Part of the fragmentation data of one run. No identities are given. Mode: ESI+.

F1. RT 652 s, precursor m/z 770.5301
strong (>30%): 108.081 685.434
medium (5-30%): 495.250 551.306 685.409 770.526
weak (<5%): 94.068 106.087 663.461

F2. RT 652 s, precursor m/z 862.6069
strong (>30%): 663.447
medium (5-30%): 200.140 200.162 200.242 495.262 551.327 607.377 607.400 862.610
weak (<5%): 198.126 199.094 199.127 200.070 200.080 200.120 200.202 264.267 439.197 520.502 551.299 682.585 686.433

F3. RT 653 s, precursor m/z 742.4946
strong (>30%): 80.051 551.329 607.391 663.451 742.492
medium (5-30%): 439.204 495.265
weak (<5%): 383.141 664.445

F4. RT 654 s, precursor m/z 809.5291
strong (>30%): 147.091 439.202 495.261 551.325
medium (5-30%): 80.051 383.136 607.384 608.410 663.430 663.459 724.584 724.617
weak (<5%): 146.081 147.115 383.158 495.300 551.285 607.362 607.423 667.324 768.384 809.521

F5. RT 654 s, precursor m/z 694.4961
strong (>30%): 495.258 551.330 607.383 663.441 676.668 694.505
medium (5-30%): 381.396 382.394 383.140 411.431 412.435 423.366 424.352 439.210 451.340 547.454 551.313 552.321 607.415 608.386 609.415 665.434

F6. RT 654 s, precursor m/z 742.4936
strong (>30%): 80.051 551.327 607.389 663.451 742.491
medium (5-30%): 439.202 495.264
weak (<5%): 383.144 664.450

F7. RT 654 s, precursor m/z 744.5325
strong (>30%): 80.051 495.264 665.461
medium (5-30%): 81.053 496.267 497.272 551.329 551.353 552.330 553.313 553.336 607.377 608.396 609.392 663.460 664.457 686.423 742.501
weak (<5%): 383.136 439.174 439.206 441.212

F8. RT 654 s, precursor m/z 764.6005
strong (>30%): 102.128 663.446
medium (5-30%): 495.254 551.324 553.318 607.384 665.456
weak (<5%): 74.095 80.051 100.114 102.093 439.203 440.189 495.273 496.270 497.272 552.335 575.487 607.414 608.401 664.452 686.444

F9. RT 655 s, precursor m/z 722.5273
strong (>30%): 495.266 551.326 607.389 663.450 722.524
medium (5-30%): 60.083 439.200
weak (<5%): 383.140 384.319 414.372 496.262 664.460 695.651

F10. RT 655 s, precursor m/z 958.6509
strong (>30%): 251.186 296.205
medium (5-30%): 257.135 279.179 279.202 295.164 552.336 607.391 663.448 663.478
weak (<5%): 145.120 195.123 279.146 296.243 296.262 297.213 496.258 551.316 663.429

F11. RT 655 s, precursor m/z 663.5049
strong (>30%): 439.200 495.261 551.321 607.383
medium (5-30%): 327.077 383.139 552.328
weak (<5%): 496.267 608.390

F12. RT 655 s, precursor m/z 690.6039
strong (>30%): 383.141 439.204 495.265
medium (5-30%): 327.081 551.321
weak (<5%): 251.046 283.257 327.098 355.295 437.811 440.200 496.250 496.273 549.469 549.488 549.513 551.358 607.369 607.398 655.557 690.609

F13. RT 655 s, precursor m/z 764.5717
strong (>30%): 102.128 663.451 764.562
medium (5-30%): 102.092 495.265 551.326 607.389
weak (<5%): 60.046 74.098 100.114 381.383 411.435 439.210 675.680

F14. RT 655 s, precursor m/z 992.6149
strong (>30%): 663.451
medium (5-30%): 330.170 551.327 607.388 680.471
weak (<5%): 495.262 664.446 680.509

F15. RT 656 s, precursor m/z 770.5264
strong (>30%): 108.081 685.432
medium (5-30%): 607.375 645.633 685.399 685.475 686.439 702.408 770.518
weak (<5%): 106.068 106.087 138.058 495.272 551.336 588.480 588.509 663.446 663.486 686.459 717.555 717.600 735.607

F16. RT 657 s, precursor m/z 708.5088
strong (>30%): 495.266 551.326 607.389 663.451 708.511
medium (5-30%): 383.142 384.328 439.204
weak (<5%): 327.076 355.299 401.342 440.201 552.352 661.392 664.459 665.604

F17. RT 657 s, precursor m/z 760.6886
strong (>30%): 384.325 665.591 701.614
medium (5-30%): 401.352 683.603 760.682
weak (<5%): 105.069 131.086 255.202 349.287 355.304 367.299 401.390 402.346 414.378 416.365 666.565 683.649 697.630 697.653 702.636

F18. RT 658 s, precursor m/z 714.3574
strong (>30%): 696.648
medium (5-30%): 105.070 325.144 384.314 384.332 385.328 386.338 401.356 402.356 414.373 415.376 432.403 669.635 695.656 714.362
weak (<5%): 147.083 401.344 431.401 432.389 678.593 678.635 697.644

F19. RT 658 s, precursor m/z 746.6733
strong (>30%): 384.325 401.352 665.595 701.613
medium (5-30%): 683.607 746.669
weak (<5%): 105.071 117.070 187.149 285.242 299.254 339.288 355.301 367.299 372.330 549.485 567.483 666.598 668.625 669.596 702.617 729.658

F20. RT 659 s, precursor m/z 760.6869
strong (>30%): 384.329 401.354 665.598 701.617
medium (5-30%): 683.604 760.688
weak (<5%): 105.069 131.085 355.292 367.299 385.327 386.340 414.373 415.393 666.600 667.641 683.645 685.639 697.643 697.671 715.659

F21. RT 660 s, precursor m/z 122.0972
strong (>30%): 77.039 79.054 106.065 122.095
medium (5-30%): 53.040 65.040 81.070 107.071 120.079
weak (<5%): 41.041 51.025 55.055 66.047 67.044 78.034 80.051 91.054 92.049 94.063 103.057 105.058 105.069

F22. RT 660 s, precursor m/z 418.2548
strong (>30%): 46.068 111.045 129.055 201.112 401.221
medium (5-30%): 46.074 83.047 101.061 191.103 311.152 418.252
weak (<5%): 88.074 147.066 183.103 329.158

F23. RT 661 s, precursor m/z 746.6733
strong (>30%): 384.327 549.486 665.595 701.616 723.595
medium (5-30%): 285.242 339.288 401.349 683.605 746.663
weak (<5%): 131.086 311.262 313.279 355.301 367.297 385.327 567.465 567.495 666.601 669.621 683.569 687.627

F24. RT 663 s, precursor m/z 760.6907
strong (>30%): 384.326 401.351 665.595 701.618
medium (5-30%): 683.606 760.685
weak (<5%): 105.071 117.068 131.087 300.227 355.296 367.287 367.304 385.329 386.333 549.495 563.526 666.606 683.563 684.623 697.667 702.622

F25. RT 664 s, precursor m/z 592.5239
strong (>30%): 389.358 592.521
medium (5-30%): 304.269 305.263 346.309 347.311 388.372
weak (<5%): 136.114 255.144 290.288 304.255 305.283 334.251 339.237 381.289 381.311 382.292 388.357 395.371 556.493 574.470 574.527

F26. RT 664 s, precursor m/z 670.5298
strong (>30%): 346.306 388.349 591.466 591.490
medium (5-30%): 80.049 227.131 304.263 339.243 381.295 386.336 387.350 409.372 634.569 634.589 639.571 652.604
weak (<5%): 94.065 105.067 245.127 279.228 635.549 652.561

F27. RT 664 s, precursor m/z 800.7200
strong (>30%): 401.354 665.581 665.604 701.607
medium (5-30%): 100.113 384.309 384.330 388.347 523.468 683.571 683.598 701.643
weak (<5%): 136.118 304.269 367.309 384.348 603.517

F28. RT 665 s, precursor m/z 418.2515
strong (>30%): 46.068 111.043 129.055 201.113 401.216 401.356
medium (5-30%): 55.060 101.055 109.105 119.051 119.087 183.100 191.110 209.121 311.146 329.153 401.200 418.250
weak (<5%): 83.047 91.053 101.059

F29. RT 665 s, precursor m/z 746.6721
strong (>30%): 384.325 401.352 665.597 701.618
medium (5-30%): 683.603 723.602 746.669
weak (<5%): 105.071 117.070 285.243 339.294 355.299 367.299 401.322 402.352 549.486 666.561 666.598 669.622 693.623 702.599 711.664

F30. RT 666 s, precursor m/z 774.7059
strong (>30%): 724.599 774.709
medium (5-30%): 74.098 384.330 401.368 665.588 693.621 697.648 701.599 724.568 724.657
weak (<5%): 121.103 384.315 401.353 665.618 679.613 707.465 729.607 757.413

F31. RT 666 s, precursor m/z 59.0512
strong (>30%): 43.021
medium (5-30%): 42.016 53.005
weak (<5%): 41.042 44.030 54.013

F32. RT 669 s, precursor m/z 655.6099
strong (>30%): 163.073 637.617
medium (5-30%): 95.084 117.071 134.070 134.106 145.064 164.080 189.090 195.037 263.242 340.290 587.476 601.554 619.545 619.582 637.478 655.606
weak (<5%): 89.061 145.104 159.083

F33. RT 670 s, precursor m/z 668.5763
strong (>30%): 650.569 668.578
medium (5-30%): 387.340 402.342 512.421 650.526 650.648 651.574
weak (<5%): 105.070 121.069 141.128 277.214 294.254 312.252 356.348 384.404 385.334 386.334 387.358 403.361 632.552 632.639

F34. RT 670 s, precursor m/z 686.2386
strong (>30%): 343.018 386.343 431.088 668.617
medium (5-30%): 207.033 221.085 341.019 342.022 355.069 356.074 357.067 384.327 385.331 387.346 401.351 402.356 402.979 403.367 404.370 429.087 430.087 669.629

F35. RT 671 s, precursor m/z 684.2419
strong (>30%): 341.017 355.069 429.087
medium (5-30%): 73.048 147.065 207.033 221.085 266.997 281.049 324.985 400.983 666.590
weak (<5%): 223.063 295.102 359.030 385.324 415.032 430.088 474.998 489.054 648.634 666.629

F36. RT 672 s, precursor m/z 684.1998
strong (>30%): 341.016 355.070 429.087 684.200
medium (5-30%): 73.048 147.066 207.031 221.084 267.000 281.051 400.984
weak (<5%): 223.061 295.099 324.984 384.335 415.039 445.119 475.006 489.052 648.634 666.601 666.668

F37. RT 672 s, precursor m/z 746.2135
strong (>30%): 384.327 401.353 665.594 701.610
medium (5-30%): 683.603
weak (<5%): 105.070 131.085 145.102 355.299 367.293 663.498 669.606 669.630 687.629 693.628 729.668

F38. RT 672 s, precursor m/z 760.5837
strong (>30%): 384.326 665.594 701.615
medium (5-30%): 401.352 683.602 760.577
weak (<5%): 184.072 299.259 339.290 353.284 355.300 367.300 563.489 563.520 668.630 675.514 683.668 752.635

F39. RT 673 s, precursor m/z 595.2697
strong (>30%): 595.262
medium (5-30%): 532.315 577.479 592.383 592.529
weak (<5%): 60.084 74.097 161.138

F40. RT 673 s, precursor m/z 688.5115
strong (>30%): 653.578 670.622 688.509
medium (5-30%): 73.049 164.095 221.083 223.084 281.056 342.012 386.339 387.348 389.352 401.361 402.976 403.373 404.378 431.092 443.332 639.548 647.486 671.530 671.599

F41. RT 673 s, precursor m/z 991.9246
strong (>30%): 991.933
medium (5-30%): 645.618 645.648 663.638 673.662 688.574 688.650 691.663 691.692 955.881 973.908
weak (<5%): 381.377 673.621 973.942

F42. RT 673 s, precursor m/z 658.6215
strong (>30%): 358.312 375.330 640.587 641.589
medium (5-30%): 105.072 265.254 359.313 376.340 384.324 385.323 386.338 402.360 403.372 606.511 606.558 613.553 613.586 623.547 640.631
weak (<5%): 57.074 118.073 401.331

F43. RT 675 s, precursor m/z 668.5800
strong (>30%): 650.562 668.583
medium (5-30%): 358.325 387.340 498.408 615.489 632.551 650.502 650.622 650.673
weak (<5%): 81.074 105.069 140.106 385.325 387.360 402.355 480.392 498.424 499.399 619.523 650.658

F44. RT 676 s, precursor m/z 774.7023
strong (>30%): 665.594 774.701
medium (5-30%): 74.097 384.321 401.351 403.349 577.507 665.629 667.630 683.597 685.607 693.644 701.604 701.643 701.672
weak (<5%): 80.049 353.291 577.568 683.565 697.575 697.654 729.641

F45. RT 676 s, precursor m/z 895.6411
strong (>30%): 195.035 665.588 701.623 895.650
medium (5-30%): 116.969 387.288 683.623
weak (<5%): 384.313 384.326 701.585 701.599

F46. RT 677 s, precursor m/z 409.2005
strong (>30%): 409.206
medium (5-30%): 91.054 105.072 106.074 107.050 108.054 133.066 134.070 149.021 181.088 182.086
weak (<5%): 136.081

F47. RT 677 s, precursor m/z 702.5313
strong (>30%): 666.597 667.609
medium (5-30%): 384.324 385.329 386.341 401.353 402.356 403.366 684.604 685.618
weak (<5%): 105.070 117.070 131.084 355.298 356.301 358.304 368.304 639.577 665.588 702.528

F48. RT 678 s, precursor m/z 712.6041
strong (>30%): 694.588 695.622
medium (5-30%): 277.209 381.377 423.360 556.498 645.625 663.638 666.636 667.595 667.690 676.627 681.667
weak (<5%): 632.535 667.672 676.579 676.612

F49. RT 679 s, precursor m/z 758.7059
strong (>30%): 384.330 667.613 681.600 695.633 695.657 758.711
medium (5-30%): 74.099 356.068 401.353 414.357 414.386 518.531 560.527 603.529 663.572 681.651 701.636 713.653 713.678 723.653 740.589 740.613

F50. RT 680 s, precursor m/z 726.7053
strong (>30%): 381.382 645.624 681.648
medium (5-30%): 364.358 663.638 667.664 676.481
weak (<5%): 100.113 150.076 381.351 384.327 407.364 627.605 645.668 649.652 663.577 663.677 708.617

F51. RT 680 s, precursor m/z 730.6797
strong (>30%): 667.611 685.616
medium (5-30%): 384.324 386.338 401.351 403.367 694.630 695.638 730.669
weak (<5%): 105.069 183.122 355.298 367.298 381.389 402.354 414.368 431.395 668.616 695.589 713.607 713.666 726.652

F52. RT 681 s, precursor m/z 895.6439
strong (>30%): 195.035 665.591 701.635 895.645
medium (5-30%): 116.969 384.330 401.357 609.354 665.563 665.614 665.639 683.600 701.602

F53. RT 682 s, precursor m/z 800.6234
strong (>30%): 384.324 665.591 701.617
medium (5-30%): 184.073 339.290 401.350 523.480 603.536 683.588 683.613 723.685 741.675 800.626
weak (<5%): 100.113 355.295 442.386 459.440 523.460 603.504 618.541 621.534 701.543

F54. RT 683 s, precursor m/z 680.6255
strong (>30%): 381.378 551.336 645.630 663.447 680.622
medium (5-30%): 100.116 380.372 439.200 495.257 607.396 644.614 645.587 662.586 662.633 663.423 663.614 663.635
weak (<5%): 248.204 364.372 495.299 607.423 644.592

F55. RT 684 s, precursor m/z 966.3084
strong (>30%): 341.018 355.068 371.101 429.090 445.122 889.230 966.302
medium (5-30%): 221.083 281.051 381.386 503.108 519.128 645.615 646.633 647.618 648.631 665.635 724.619 881.666 889.198 948.892 948.952

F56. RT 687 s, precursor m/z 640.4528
strong (>30%): 622.450 640.457
medium (5-30%): 306.238 374.240 605.499
weak (<5%): 251.170 309.235 339.297 356.209 440.419

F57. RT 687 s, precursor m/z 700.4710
strong (>30%): 384.324 401.347 665.592 683.601
medium (5-30%): 355.301 385.319 386.336 537.484 615.468 615.486 615.508 641.589 664.596 682.620
weak (<5%): 122.095 141.067 150.078 400.348 401.369 664.571 665.653 683.636

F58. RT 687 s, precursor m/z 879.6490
strong (>30%): 195.037 879.648
medium (5-30%): 667.596 667.628 685.607
weak (<5%): 116.963 179.118

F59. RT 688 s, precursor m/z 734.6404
strong (>30%): 663.578 667.600 681.587 717.604
medium (5-30%): 345.157 355.309 372.322 382.305 384.323 385.330 399.341 401.354 402.350 417.336 417.359 681.657 685.594 699.596 703.612 717.327 717.653 718.327

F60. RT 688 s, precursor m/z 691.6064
strong (>30%): 150.080 691.607
medium (5-30%): 151.077
weak (<5%): 562.477

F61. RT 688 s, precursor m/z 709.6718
strong (>30%): 641.521 673.658 691.670 709.665
medium (5-30%): 364.352 383.399 409.419 664.475 664.627 673.633 673.687

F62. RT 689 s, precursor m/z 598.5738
strong (>30%): 580.560 598.575
medium (5-30%): 280.300 298.314 562.542
weak (<5%): 173.116 300.285 409.384 532.521 562.497 562.576 578.729

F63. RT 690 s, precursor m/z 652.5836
strong (>30%): 287.258 330.260 437.344 616.592 634.564
medium (5-30%): 113.108

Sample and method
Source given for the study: unidentified soil organisms
MS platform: TripleTOF 5600
Material: soil
Method: positive mode, TripleTOF 5600
Data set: Nitrogen deposition soil samples
Keywords: untargeted soil metabolomics
MassIVE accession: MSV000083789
